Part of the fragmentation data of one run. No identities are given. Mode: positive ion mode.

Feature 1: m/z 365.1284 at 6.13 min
339.2266 749
327.2197 726
327.1409 601
317.1320 999
311.9575 987
309.1733 704
120.0411 987

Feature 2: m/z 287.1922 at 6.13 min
287.1938 999
285.1800 112
271.2031 82
265.0946 106
246.9044 131
221.2321 165
212.0340 43
111.1146 148
91.0502 138
85.8924 26
76.0410 300

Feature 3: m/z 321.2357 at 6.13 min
321.2405 999
319.2266 148
290.8985 144
286.1050 216
281.2438 160
279.0701 144
277.0941 131
245.0571 176
238.8907 77
234.8758 214
228.0562 113
194.9069 214
161.0660 176
159.0250 138

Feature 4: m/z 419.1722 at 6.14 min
419.1703 223
410.9686 101
386.3785 103
365.1448 86
364.1560 108
342.2758 126
341.2640 999
319.3139 94
304.3724 81
288.9574 99
285.1159 112
277.2173 88
189.0297 84
167.0796 159

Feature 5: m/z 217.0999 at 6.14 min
217.1008 999
199.9904 123
198.0388 103
192.9402 36
153.9769 33

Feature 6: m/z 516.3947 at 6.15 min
516.4016 999
514.7036 110
513.3592 114
500.9738 120
488.8977 131
456.3857 96
428.3769 178
389.8848 110
303.1135 122
250.1626 113
245.1256 99
221.8456 94
210.9375 99
107.0809 104

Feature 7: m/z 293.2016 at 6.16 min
293.2059 999
291.2814 74
278.0567 39
277.2114 54
275.1460 108
274.0728 92
259.2055 64
235.2009 68
223.1076 70
200.1340 101
151.1116 72
125.0560 39
123.1135 84
102.0639 98

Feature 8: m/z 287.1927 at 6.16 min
287.1968 999
271.2340 207
269.1420 107
268.2589 75
267.2397 170
265.1373 144
252.1378 109
248.0051 93
230.9264 107
230.8697 229
207.0690 263
197.1889 144

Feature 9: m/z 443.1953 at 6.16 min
443.1997 999
441.3455 125
441.3106 211
441.2723 190
431.7109 145
419.1713 410
397.1754 141
382.2804 169
381.2772 154
297.0441 138
285.1230 128
256.9775 144
149.0478 141
129.0906 165

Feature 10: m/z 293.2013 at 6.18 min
277.2143 999
271.9208 650
257.1446 151
245.9665 395
233.2221 627
123.1473 110
90.9735 511

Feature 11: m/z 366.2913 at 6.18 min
366.2940 999
364.2104 217
362.1789 228
329.8962 270
322.3113 405
320.2903 592
282.1522 215
258.9822 264
221.0726 366
189.0392 341
145.0955 328
112.1025 250
95.0839 352
93.0687 212

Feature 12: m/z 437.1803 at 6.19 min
437.1844 999
435.2122 293
419.1758 551
405.7106 120
401.3310 116
401.1794 198
393.8250 161
391.9084 162
370.8646 132
350.9208 155
332.8536 135
289.9279 146
287.1916 129
277.0055 110

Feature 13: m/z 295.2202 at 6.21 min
293.2036 999
293.1507 264
278.2379 333
277.2174 325
273.1374 337
226.9447 256
207.0474 471
163.1440 260
161.1362 284
151.1120 231
142.1259 341
141.1285 300
103.0786 300
83.0843 390

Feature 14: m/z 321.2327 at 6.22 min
321.2367 999
319.2415 41
319.2112 154
309.9038 73
303.2296 84
299.1471 103
281.1538 85
279.1586 78
264.2513 112
254.8720 87
165.1172 73
133.1032 116

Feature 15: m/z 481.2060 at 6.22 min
481.2115 999
446.6961 65
434.7843 60
426.1048 75
420.2698 188
419.2673 143
375.2447 72
360.8161 66
331.2152 63
287.1838 89
261.1696 151
251.0815 139
212.2409 57
89.0589 77

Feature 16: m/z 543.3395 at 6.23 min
541.3630 775
541.0739 770
540.3003 572
527.6255 668
493.7973 598
486.2962 689
481.2172 796
459.8251 561
353.8406 598
331.2160 903
331.1665 609
309.2727 999
279.1869 668
133.0828 641

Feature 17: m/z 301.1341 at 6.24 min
301.1382 999
299.0293 44
283.2394 35
283.1738 110
265.2555 39
264.2495 44
256.1660 48
248.9398 52
245.2309 60
245.0902 52
152.1467 49
139.1505 40
137.1293 46
133.0847 39

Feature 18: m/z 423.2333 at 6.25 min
407.3412 223
403.1794 197
390.1974 244
336.8801 205
275.1572 189
258.1456 205
215.8930 247
200.9851 199
199.9881 359
198.9892 999
182.9828 348
180.9814 327
144.1003 213
99.0058 229

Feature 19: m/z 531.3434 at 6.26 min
531.3495 999
529.3564 142
529.2443 110
522.2819 86
498.4929 80
489.4847 81
479.7495 91
472.1565 80
465.7671 85
416.8183 88
413.2613 86
407.8559 81
335.2153 96
331.2212 100

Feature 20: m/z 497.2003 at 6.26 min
497.2077 999
479.1991 296
473.2888 113
403.0508 112
385.0820 250
299.0427 110
298.1635 135
293.1688 125
293.1323 437
291.1219 110
280.2365 118
276.1396 114
241.9348 122
100.9883 106

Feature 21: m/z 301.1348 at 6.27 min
294.9036 563
293.1537 164
283.1743 999
276.7371 227
275.1589 554
257.9993 654
250.9455 218
248.9930 636
247.0961 818
240.2249 154
239.1321 627
213.1585 890
205.9281 363
183.1703 699

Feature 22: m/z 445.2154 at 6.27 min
443.2982 316
365.3154 96
364.3143 84
335.0880 143
334.1025 238
333.0963 999
315.0891 104
312.1446 109
309.2750 141
234.9791 93
222.9765 132
220.9721 657
202.9635 400
195.0737 93

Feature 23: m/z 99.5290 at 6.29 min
97.0275 763
88.0257 999
79.0186 426
78.9992 435

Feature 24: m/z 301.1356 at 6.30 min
299.2521 382
299.1808 390
299.1474 616
290.1189 539
283.1728 510
282.1308 581
252.1494 900
251.9024 489
247.2387 432
229.0706 446
151.0144 524
145.1010 560
133.0877 425
90.0541 999

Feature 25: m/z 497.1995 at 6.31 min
497.2054 999
494.9532 252
403.0950 197
385.0764 128
294.1272 148
293.1280 465
290.9688 197
253.2134 140
239.0990 137
218.1094 158
177.1065 177
172.9757 147
140.1056 133
121.1051 133

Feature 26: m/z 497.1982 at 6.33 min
480.9785 604
475.8207 532
446.8193 670
390.3465 646
381.3423 814
372.3406 532
368.8850 580
366.2246 538
340.1503 742
293.1237 658
265.1743 568
210.1172 568
196.0794 999
99.0428 544

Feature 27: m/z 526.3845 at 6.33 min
523.9739 645
514.2617 658
445.2843 580
433.1366 590
353.2209 525
310.9055 465
309.2772 645
255.2352 562
243.1586 502
237.2203 493
235.0692 590
233.0689 999
227.1927 516
225.1449 447

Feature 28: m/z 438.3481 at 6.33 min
438.3539 999
422.1838 95
404.9132 68
401.1607 71
383.1579 104
382.8525 63
369.8602 70
367.2363 93
365.1590 66
296.1753 89
285.0961 73
259.2469 83
227.1904 72
112.0930 78

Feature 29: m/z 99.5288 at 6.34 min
97.0286 999
88.0237 850
87.0068 868
79.0175 639
74.9371 333

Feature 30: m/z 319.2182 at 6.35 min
301.1445 862
299.8976 999
291.9564 362
286.9261 217
283.2105 588
280.0562 523
278.0009 290
270.9156 596
252.8680 862
230.9312 918
143.0016 942

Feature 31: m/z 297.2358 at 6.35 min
297.2373 349
280.2638 417
279.2269 999
278.9736 284
268.1612 431
252.9040 500
242.0187 298
230.8734 349
224.9145 313
224.1587 428
217.0789 428
163.1183 413
109.0998 579
100.0815 417

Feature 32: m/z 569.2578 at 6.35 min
490.3123 361
489.3137 999
334.8097 288
329.8611 315
296.1375 369
265.1620 296
242.2235 356
241.2207 399
233.0701 603
177.1240 418
173.0645 293
166.0922 328
145.1064 282
89.0596 557

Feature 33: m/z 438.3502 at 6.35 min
438.3514 999
431.0751 104
426.8254 111
423.3202 132
375.3979 100
324.8113 119
320.9313 132
294.8464 120
237.1292 116
219.1030 137
198.0983 108
179.1804 131
177.1071 103
157.1366 116

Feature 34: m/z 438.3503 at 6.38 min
426.9556 656
368.9975 808
368.0626 603
349.8962 755
332.3882 709
310.9087 725
266.9583 625
215.0195 739
206.1230 755
190.1639 732
171.0649 755
160.0436 999
140.0793 717
109.1025 671

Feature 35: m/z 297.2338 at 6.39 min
297.2372 303
280.2456 236
280.2192 306
279.2310 999
252.2414 600
237.2225 189
184.1363 233
183.1373 952
183.1155 168
169.1631 191
153.1320 378
141.1251 236
98.9871 299
94.0707 212

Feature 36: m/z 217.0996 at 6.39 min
204.1140 999
194.9054 434
194.1129 318
192.9812 738
190.1049 760
186.1075 478
176.1008 543
168.0967 651
149.0094 166
119.0836 680
105.0389 753

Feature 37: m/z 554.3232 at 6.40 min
552.3451 999
551.3605 470
512.2682 470
488.2929 445
466.3289 448
446.4691 521
339.2318 430
267.0974 393
259.0963 426
253.2143 650
246.0944 459
196.0838 456
177.1090 503
89.0601 412

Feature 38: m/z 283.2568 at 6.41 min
265.2498 999
258.2157 126
247.2397 363
199.1673 153
195.1874 167
195.1739 142
171.1340 203
163.1526 119
153.1286 271
149.1295 132
139.1133 109
135.1168 330
123.1291 160
97.0617 133

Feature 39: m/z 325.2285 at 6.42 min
323.2504 999
317.1822 512
299.2772 391
291.2538 589
283.1923 461
277.2134 487
261.0884 378
207.0649 545
187.9316 545
185.0732 596
184.0191 448
161.0628 423
109.0946 545
101.0712 704

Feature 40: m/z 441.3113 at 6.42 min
439.3206 999
438.7774 560
433.0185 588
407.1729 799
406.7119 588
381.2865 915
364.0369 671
310.6849 788
309.1647 660
305.1621 621
260.9145 555
251.1071 472
243.1669 599
234.9068 505

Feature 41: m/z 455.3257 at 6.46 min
455.3323 999
453.2636 90
436.6797 47
415.6785 63
412.2215 38
383.0045 65
372.9723 52
339.3997 51
322.8855 43
311.1444 38
294.8353 46
285.1833 48
280.9299 44
123.1151 38

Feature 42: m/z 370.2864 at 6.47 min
368.3051 54
334.2418 48
334.1300 49
322.2961 44
269.0978 88
268.2689 43
268.0930 119
234.1346 44
233.1169 149
167.0326 150
149.0220 999
133.0654 58
132.1309 52
132.0649 514

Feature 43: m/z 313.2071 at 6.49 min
303.1799 299
297.8956 283
294.1794 361
291.1295 206
289.1630 999
284.1542 227
276.0799 252
269.0861 232
268.2573 309
256.0147 366
227.1017 633
174.0923 438
166.1275 644
93.0700 541

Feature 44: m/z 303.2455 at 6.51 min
301.1620 264
286.2468 299
285.2399 886
284.1589 96
283.1645 39
249.1552 47
239.0932 39
229.2174 61
212.2088 132
211.2050 999
151.1477 66
123.1126 44
110.1088 49
109.1000 56

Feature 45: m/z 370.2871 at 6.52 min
364.1797 462
354.2713 304
353.2756 672
352.2891 415
350.0136 386
336.8821 415
320.9091 315
289.1092 392
227.1355 292
149.0208 508
133.0690 438
132.0703 999
114.0519 462
86.0582 432

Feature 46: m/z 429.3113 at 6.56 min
429.3170 999
427.3988 74
427.3454 55
427.2142 241
412.3145 77
411.3138 187
389.8451 72
311.1866 56
302.7134 55
297.2298 68
218.1517 128
217.1392 366
199.1310 87
142.9385 54

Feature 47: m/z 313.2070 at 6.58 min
311.2578 652
311.1994 999
311.0841 812
295.0287 406
284.9679 838
267.2289 102
231.1425 796
209.0468 897
208.2040 525

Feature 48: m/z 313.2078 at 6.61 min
311.2463 512
311.2165 986
311.1996 999
310.9280 518
299.0678 685
292.8935 563
291.8839 551
287.0151 512
263.1975 512
239.8643 506
231.0618 500
149.0556 538
143.1438 749
97.1087 608

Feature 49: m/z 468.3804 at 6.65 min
452.3640 277
451.3649 999
444.1996 122
435.9312 116
344.9236 120
330.8826 116
315.6638 125
308.1701 146
307.1364 125
265.1577 185
257.2445 130
173.1163 116
169.1934 113
133.0841 293

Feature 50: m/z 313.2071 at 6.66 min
311.2512 803
308.9493 785
299.9026 999
297.2527 678
296.9026 607
295.1573 428
293.1678 535
268.0909 482
266.1440 624
250.8806 820

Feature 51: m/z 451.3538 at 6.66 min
429.1777 695
415.1716 780
350.3592 522
337.6722 661
302.2702 655
279.2193 642
277.1517 728
255.2372 628
252.0828 496
213.2188 999
177.1128 496
164.1008 522
133.0827 986
89.0627 628

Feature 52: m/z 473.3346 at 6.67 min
457.5024 343
456.8894 348
453.3633 224
437.3344 237
306.6796 240
298.2060 353
283.1805 535
262.9185 401
255.8322 311
255.2289 999
237.2277 258
177.1105 432
133.0819 345
98.1046 240

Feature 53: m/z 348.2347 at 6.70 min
348.2393 999
331.2969 436
329.2698 329
314.8698 288
311.3103 357
303.2119 269
281.1016 253
274.0192 351
230.1357 405
223.0448 256
220.2100 278
218.0345 297
182.9971 408
99.0790 294

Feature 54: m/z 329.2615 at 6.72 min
329.2654 152
327.3968 114
327.1635 112
312.2549 177
311.2553 275
310.0716 144
290.8952 106
238.2440 109
237.2192 999
219.2068 498
212.1111 115
137.1376 141
135.1126 216
125.0976 140

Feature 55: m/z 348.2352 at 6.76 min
348.2404 999
340.7501 58
329.1951 200
311.1941 332
294.1811 60
293.1755 89
255.2312 73
238.2221 142
237.2225 158
230.1335 82
223.0475 132
220.2177 60
219.2080 154
97.1024 73

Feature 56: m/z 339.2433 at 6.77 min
337.3380 858
337.1091 292
320.0435 899
317.1705 741
311.1895 600
278.2035 491
243.1651 533
232.9290 858
213.8822 641
163.0671 608
125.0950 999
117.0910 691
109.1082 441
95.0845 458

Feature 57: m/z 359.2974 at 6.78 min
316.2979 204
300.2738 487
299.2686 999
203.1818 311
189.1621 286
176.1483 277
175.1472 270
163.1482 290
161.1354 148
153.1079 221
147.1158 326
135.1163 458
121.0998 200
110.0958 191

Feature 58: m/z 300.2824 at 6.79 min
288.9244 631
283.2639 873
283.1691 557
263.2358 852
240.9767 642
223.1511 778
218.1873 831
197.1519 368
193.9470 999
181.1971 610
147.1102 915
81.0722 947

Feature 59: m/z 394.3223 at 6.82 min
392.3120 999
375.3984 189
349.3228 159
348.3230 424
326.3867 216
316.8409 255
288.0836 174
279.2360 152
246.1330 181
231.9332 216
135.1212 233
127.0679 181
95.0871 262
81.0681 203

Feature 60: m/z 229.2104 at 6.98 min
212.1279 745
211.1197 824
163.0229 657
149.0081 999
135.1142 736
107.0720 920
101.0958 920
100.9889 807
89.0584 894

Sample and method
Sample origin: Homo sapiens
Instrument: maXis
Material: facial skin swab
Clinical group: healthy
Method: C18 reverse phase, ESI positive, maXis
Extract: ethanol-water 1:1
Project: Shiseido skin samples
